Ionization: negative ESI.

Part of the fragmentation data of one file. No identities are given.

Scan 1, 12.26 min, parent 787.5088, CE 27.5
Mass	rel. int.
279.2318	1.00
98.3364	0.99

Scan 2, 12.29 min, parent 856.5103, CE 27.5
Mass	rel. int.
152.9957	1.00
283.2642	0.91
78.9590	0.71
98.3351	0.26

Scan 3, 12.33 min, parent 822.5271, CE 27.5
Mass	rel. int.
227.2011	1.00

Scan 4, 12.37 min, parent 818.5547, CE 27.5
Mass	rel. int.
98.3349	1.00
255.2318	0.94

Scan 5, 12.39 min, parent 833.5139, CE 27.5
Mass	rel. int.
283.2643	1.00
152.9958	0.74
78.9590	0.51
284.2675	0.24
419.2569	0.11

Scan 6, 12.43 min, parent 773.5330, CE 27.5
Mass	rel. int.
281.2482	1.00
307.2646	0.55
98.3361	0.52

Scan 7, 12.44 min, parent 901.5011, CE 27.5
Mass	rel. int.
152.9958	1.00
78.9590	0.92
283.2641	0.69
284.2672	0.42

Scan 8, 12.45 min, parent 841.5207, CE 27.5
Mass	rel. int.
112.9855	1.00
61.9883	0.91
307.2639	0.75
98.3343	0.48

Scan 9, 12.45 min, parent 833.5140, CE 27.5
Mass	rel. int.
283.2643	1.00
152.9958	0.64
78.9590	0.42
284.2675	0.15
419.2567	0.12
96.9696	0.05

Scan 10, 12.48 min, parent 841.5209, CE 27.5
Mass	rel. int.
307.2642	1.00
61.9883	0.76

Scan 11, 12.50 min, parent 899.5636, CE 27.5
Mass	rel. int.
152.9959	1.00
98.3352	0.93
78.9590	0.79

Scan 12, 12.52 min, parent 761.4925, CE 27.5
Mass	rel. int.
255.2328	1.00
279.2327	0.88

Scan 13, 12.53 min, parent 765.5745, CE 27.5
Mass	rel. int.
78.9589	1.00
168.0428	0.70

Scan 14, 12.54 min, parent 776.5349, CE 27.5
Mass	rel. int.
280.2362	1.00
279.2330	0.83
227.2017	0.46
228.2045	0.35
281.2390	0.35

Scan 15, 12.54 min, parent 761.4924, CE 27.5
Mass	rel. int.
98.3353	1.00
255.2326	0.99

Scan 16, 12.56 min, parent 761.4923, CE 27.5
Mass	rel. int.
255.2327	1.00
256.2361	0.90
98.3355	0.66

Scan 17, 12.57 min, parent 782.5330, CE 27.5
Mass	rel. int.
255.2325	1.00
98.3347	0.75

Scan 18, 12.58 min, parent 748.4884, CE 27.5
Mass	rel. int.
241.2173	1.00
253.2172	0.54
327.2327	0.36
283.2428	0.35
227.2018	0.34
255.2329	0.31
225.1856	0.27
281.2480	0.24
78.9590	0.20

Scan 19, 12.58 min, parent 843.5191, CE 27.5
Mass	rel. int.
112.9857	1.00
98.3367	0.09

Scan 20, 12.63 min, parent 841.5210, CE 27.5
Mass	rel. int.
112.9858	1.00
61.9884	0.36
279.2328	0.35

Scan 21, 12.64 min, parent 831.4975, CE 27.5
Mass	rel. int.
283.2623	1.00
152.9957	0.82
78.9588	0.74
98.3343	0.61

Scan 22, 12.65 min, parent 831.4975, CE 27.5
Mass	rel. int.
283.2643	1.00
152.9958	0.93
68.9796	0.71
78.9590	0.70

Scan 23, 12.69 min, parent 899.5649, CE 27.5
Mass	rel. int.
152.9957	1.00
98.3356	0.76

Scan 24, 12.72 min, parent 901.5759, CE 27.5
Mass	rel. int.
283.2644	1.00
152.9957	1.00
78.9589	0.71
68.9420	0.62

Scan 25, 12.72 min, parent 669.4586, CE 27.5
Mass	rel. int.
115.9208	1.00
158.9754	0.52
116.9208	0.22

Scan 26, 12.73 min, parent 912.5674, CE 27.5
Mass	rel. int.
78.9589	1.00
152.9958	0.90
98.3337	0.79

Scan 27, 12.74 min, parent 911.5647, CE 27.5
Mass	rel. int.
112.9856	1.00
283.2640	0.35

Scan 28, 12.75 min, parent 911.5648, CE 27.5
Mass	rel. int.
112.9857	1.00
98.3342	0.33

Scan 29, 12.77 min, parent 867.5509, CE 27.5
Mass	rel. int.
61.9883	1.00
112.9858	0.55

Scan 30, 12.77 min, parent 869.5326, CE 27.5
Mass	rel. int.
112.9857	1.00
98.3347	0.15
61.9882	0.13

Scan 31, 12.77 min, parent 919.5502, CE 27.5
Mass	rel. int.
112.9856	1.00
98.3348	0.10

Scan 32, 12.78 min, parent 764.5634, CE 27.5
Mass	rel. int.
78.9590	1.00
255.2330	0.68
168.0430	0.58
301.2178	0.39

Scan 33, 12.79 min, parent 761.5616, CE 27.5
Mass	rel. int.
303.2321	1.00
279.2326	0.81
255.2325	0.57

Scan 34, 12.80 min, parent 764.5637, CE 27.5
Mass	rel. int.
78.9591	1.00
255.2331	0.94
168.0431	0.70
301.2171	0.57

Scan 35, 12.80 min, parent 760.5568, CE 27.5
Mass	rel. int.
255.2329	1.00
78.9589	0.40
89.0244	0.37
152.9953	0.36

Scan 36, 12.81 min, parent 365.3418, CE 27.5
Mass	rel. int.
365.3420	1.00
98.3349	0.03

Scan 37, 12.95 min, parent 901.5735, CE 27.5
Mass	rel. int.
152.9957	1.00
78.9588	0.93

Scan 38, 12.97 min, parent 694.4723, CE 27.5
Mass	rel. int.
115.9207	1.00
158.9754	0.53
303.2330	0.08
116.9286	0.03
100.9335	0.03

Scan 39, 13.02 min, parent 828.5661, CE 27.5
Mass	rel. int.
280.2358	1.00
279.2328	0.92
98.3353	0.58

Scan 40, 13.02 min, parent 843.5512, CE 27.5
Mass	rel. int.
61.9883	1.00
98.3345	0.12

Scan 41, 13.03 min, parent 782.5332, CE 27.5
Mass	rel. int.
283.2639	1.00
98.3348	0.64

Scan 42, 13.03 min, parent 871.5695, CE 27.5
Mass	rel. int.
98.3345	1.00
69.1857	0.94

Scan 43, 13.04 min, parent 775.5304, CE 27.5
Mass	rel. int.
283.2655	1.00
279.2330	0.54
98.3350	0.40

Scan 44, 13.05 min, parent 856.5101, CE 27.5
Mass	rel. int.
68.9460	1.00
152.9957	0.99
283.2640	0.90
78.9591	0.75

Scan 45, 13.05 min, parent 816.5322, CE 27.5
Mass	rel. int.
279.2326	1.00
98.3353	0.35

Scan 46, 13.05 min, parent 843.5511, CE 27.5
Mass	rel. int.
61.9883	1.00
112.9857	0.17
98.3347	0.13

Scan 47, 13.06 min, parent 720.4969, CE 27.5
Mass	rel. int.
303.2332	1.00
98.3374	0.77

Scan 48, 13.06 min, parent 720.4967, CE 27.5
Mass	rel. int.
303.2318	1.00

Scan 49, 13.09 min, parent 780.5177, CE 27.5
Mass	rel. int.
283.2646	1.00
317.2115	0.73

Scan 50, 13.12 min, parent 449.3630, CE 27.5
Mass	rel. int.
403.3576	1.00
98.3357	0.33

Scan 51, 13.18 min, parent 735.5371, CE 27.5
Mass	rel. int.
68.9477	1.00
